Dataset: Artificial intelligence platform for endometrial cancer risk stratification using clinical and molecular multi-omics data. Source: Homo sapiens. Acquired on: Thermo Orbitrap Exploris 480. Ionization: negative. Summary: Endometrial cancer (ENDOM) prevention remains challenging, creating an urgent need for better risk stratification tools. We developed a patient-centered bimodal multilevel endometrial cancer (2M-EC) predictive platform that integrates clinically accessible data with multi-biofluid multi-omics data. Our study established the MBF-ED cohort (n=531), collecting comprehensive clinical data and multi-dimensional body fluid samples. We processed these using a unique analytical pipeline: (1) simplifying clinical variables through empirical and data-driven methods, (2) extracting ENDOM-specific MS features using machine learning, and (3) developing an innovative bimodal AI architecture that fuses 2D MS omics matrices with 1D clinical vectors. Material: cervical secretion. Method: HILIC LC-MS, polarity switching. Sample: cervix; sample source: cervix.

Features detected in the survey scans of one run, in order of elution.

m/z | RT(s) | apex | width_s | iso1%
99.926 | 403 | 2.6e5 | 5 | -
112.015 | 403 | 2.4e5 | 3 | -
454.030 | 403 | 2.3e5 | 3 | -
516.951 | 403 | 1.7e5 | 5 | -
315.081 | 403 | 1.6e5 | 3 | -
75.009 | 403 | 1.3e6 | 38 | -
228.049 | 403 | 6.9e5 | 5 | -
684.007 | 403 | 6.4e5 | 7 | -
227.065 | 403 | 6.0e5 | 9 | -
602.004 | 403 | 5.0e5 | 4 | -
372.026 | 403 | 2.7e5 | 4 | -
235.182 | 403 | 1.9e5 | 5 | -
496.040 | 404 | 1.7e6 | 5 | 15
578.043 | 404 | 1.3e6 | 4 | -
879.894 | 404 | 8.9e5 | 15 | -
660.046 | 404 | 8.6e5 | 4 | -
320.997 | 404 | 8.3e5 | 17 | -
766.009 | 404 | 6.9e5 | 5 | -
508.965 | 404 | 5.2e5 | 19 | -
536.033 | 404 | 4.5e5 | 4 | -
112.052 | 404 | 4.3e5 | 9 | -
635.963 | 404 | 3.6e5 | 5 | -
1000.982 | 404 | 3.1e5 | 4 | -
696.930 | 404 | 2.6e5 | 6 | -
606.941 | 404 | 2.0e5 | 5 | -
122.025 | 404 | 1.9e5 | 5 | -
590.968 | 405 | 1.0e6 | 18 | 20
848.014 | 405 | 6.2e5 | 4 | -
442.993 | 405 | 4.3e5 | 18 | -
742.049 | 405 | 3.7e5 | 5 | -
942.941 | 405 | 3.4e5 | 17 | -
930.015 | 405 | 3.3e5 | 3 | -
688.943 | 405 | 3.2e5 | 7 | -
167.119 | 405 | 2.6e5 | 19 | -
906.433 | 405 | 2.6e5 | 4 | -
876.971 | 405 | 2.1e5 | 5 | -
141.010 | 405 | 2.6e6 | 13 | -
389.031 | 405 | 1.9e6 | 16 | -
567.006 | 405 | 1.8e6 | 11 | -
485.003 | 405 | 1.8e6 | 13 | -
